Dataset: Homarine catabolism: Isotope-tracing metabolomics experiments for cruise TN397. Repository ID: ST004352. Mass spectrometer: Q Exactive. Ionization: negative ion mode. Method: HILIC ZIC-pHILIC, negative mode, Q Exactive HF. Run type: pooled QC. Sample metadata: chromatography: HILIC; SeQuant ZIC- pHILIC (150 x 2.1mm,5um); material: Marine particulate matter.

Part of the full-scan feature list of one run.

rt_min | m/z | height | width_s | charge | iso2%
9.29 | 93.0196 | 4.9e4 | 27 | - | -
9.30 | 286.9124 | 1.3e5 | 40 | - | -
9.30 | 167.0126 | 1.1e5 | 32 | - | -
9.30 | 138.8745 | 9.9e4 | 24 | - | -
9.30 | 288.9094 | 6.0e4 | 38 | - | -
9.30 | 159.9048 | 4.9e4 | 34 | - | -
9.30 | 242.1042 | 4.0e4 | 15 | - | -
9.32 | 162.0768 | 9.0e4 | 16 | - | -
9.32 | 61.0033 | 8.0e4 | 17 | - | -
9.32 | 228.0698 | 4.0e4 | 10 | - | -
9.33 | 332.9166 | 6.9e4 | 18 | - | -
9.35 | 96.9208 | 7.9e4 | 9 | - | -
9.35 | 258.9213 | 5.3e4 | 25 | - | -
9.36 | 412.1482 | 6.6e4 | 12 | - | -
9.39 | 76.9869 | 1.8e5 | 4 | - | -
9.41 | 257.9394 | 2.2e5 | 37 | - | -
9.41 | 259.1304 | 5.7e4 | 16 | - | -
9.41 | 133.8862 | 4.3e4 | 18 | - | -
9.42 | 94.9240 | 4.0e5 | 47 | - | -
9.42 | 92.9589 | 9.8e4 | 91 | - | -
9.42 | 146.0545 | 4.6e4 | 42 | - | -
9.44 | 154.0172 | 1.5e5 | 28 | - | -
9.44 | 61.0270 | 6.9e4 | 9 | - | -
9.44 | 232.9247 | 6.6e4 | 40 | - | -
9.44 | 186.0435 | 4.6e4 | 18 | - | -
9.46 | 132.8670 | 6.8e4 | 83 | - | -
9.46 | 61.0042 | 5.8e4 | 28 | - | -
9.47 | 188.0928 | 6.1e4 | 34 | - | -
9.50 | 73.0158 | 4.0e4 | 23 | - | -
9.52 | 61.0175 | 3.0e5 | 7 | - | -
9.52 | 124.0507 | 1.8e5 | 12 | - | -
9.52 | 216.0890 | 5.3e4 | 25 | - | -
9.52 | 76.0029 | 5.2e4 | 23 | - | -
9.52 | 94.0400 | 4.7e4 | 12 | - | -
9.52 | 137.0460 | 4.6e4 | 21 | - | -
9.52 | 150.0302 | 4.3e4 | 43 | - | -
9.52 | 68.0243 | 4.0e4 | 11 | - | -
9.52 | 248.7669 | 4.0e4 | 12 | - | -
9.53 | 196.0648 | 1.4e5 | 81 | - | -
9.53 | 61.0271 | 5.5e4 | 11 | - | -
9.55 | 175.0720 | 4.4e4 | 9 | - | -
9.56 | 156.9970 | 7.6e4 | 54 | - | -
9.58 | 122.0350 | 2.3e5 | 24 | - | -
9.58 | 94.0037 | 4.5e4 | 18 | - | -
9.59 | 114.0551 | 1.1e5 | 14 | - | -
9.59 | 119.0605 | 5.5e4 | 13 | - | -
9.59 | 108.9009 | 4.4e4 | 39 | - | -
9.61 | 134.8938 | 4.2e5 | 41 | - | -
9.61 | 248.0536 | 2.3e5 | 112 | - | -
9.61 | 259.9365 | 5.6e4 | 37 | - | -
9.61 | 61.0363 | 4.8e4 | 18 | - | -
9.64 | 61.9982 | 7.1e4 | 19 | - | -
9.65 | 66.0086 | 2.2e5 | 9 | - | -
9.65 | 195.0440 | 4.2e4 | 26 | - | -
9.67 | 152.9952 | 2.5e5 | 10 | - | -
9.67 | 124.0507 | 1.7e5 | 8 | - | -
9.67 | 318.0616 | 7.4e4 | 14 | - | -
9.69 | 183.9511 | 4.1e4 | 21 | - | -
9.70 | 61.0011 | 2.3e5 | 18 | - | -
9.72 | 282.0848 | 6.5e4 | 12 | - | -
9.72 | 165.0776 | 4.9e4 | 29 | - | -
9.72 | 61.0361 | 4.6e4 | 18 | - | -
9.75 | 214.0814 | 5.1e4 | 19 | - | -
9.75 | 180.0661 | 4.5e4 | 38 | - | -
9.81 | 110.9250 | 1.9e5 | 25 | - | -
9.81 | 124.0506 | 1.5e5 | 5 | - | -
9.83 | 61.0271 | 4.7e4 | 21 | - | -
9.83 | 94.0036 | 4.5e4 | 7 | - | -
9.86 | 210.0783 | 5.0e4 | 31 | - | -
9.87 | 87.9715 | 1.9e5 | 15 | - | -
9.87 | 124.0506 | 1.8e5 | 8 | - | -
9.87 | 198.0782 | 1.0e5 | 4 | - | -
9.87 | 190.0732 | 6.3e4 | 3 | - | -
9.87 | 187.0972 | 6.1e4 | 10 | - | -
9.87 | 185.0828 | 5.5e4 | 7 | - | -
9.87 | 158.0465 | 5.2e4 | 29 | - | -
9.87 | 225.0893 | 4.2e4 | 6 | - | -
9.87 | 213.0893 | 4.2e4 | 14 | - | -
9.89 | 94.9240 | 3.7e5 | 33 | - | -
9.89 | 414.1637 | 9.8e4 | 19 | - | -
9.92 | 61.9982 | 4.8e4 | 14 | - | -
9.94 | 450.1404 | 1.3e5 | 14 | 1 | 35
9.98 | 99.0188 | 8.6e4 | 12 | - | -
10.01 | 61.0012 | 1.4e5 | 10 | - | -
10.01 | 76.9869 | 1.0e5 | 5 | - | -
10.03 | 105.0183 | 7.3e4 | 12 | - | -
10.04 | 61.0175 | 1.7e5 | 14 | - | -
10.06 | 141.0661 | 1.3e5 | 9 | - | -
10.06 | 204.0375 | 5.7e4 | 10 | - | -
10.07 | 87.9715 | 3.6e5 | 12 | - | -
10.07 | 289.0701 | 3.5e5 | 11 | 1 | 32
10.07 | 162.0957 | 3.2e5 | 11 | 1 | -
10.07 | 166.0635 | 9.6e4 | 11 | - | -
10.07 | 149.0454 | 9.6e4 | 19 | - | -
10.07 | 202.0404 | 6.4e4 | 15 | - | -
10.07 | 168.0605 | 4.1e4 | 9 | - | -
10.09 | 143.0454 | 6.0e4 | 12 | - | -
10.09 | 91.9656 | 4.8e4 | 23 | - | -
10.12 | 112.9846 | 5.7e4 | 45 | - | -
10.13 | 124.0507 | 1.6e5 | 16 | - | -
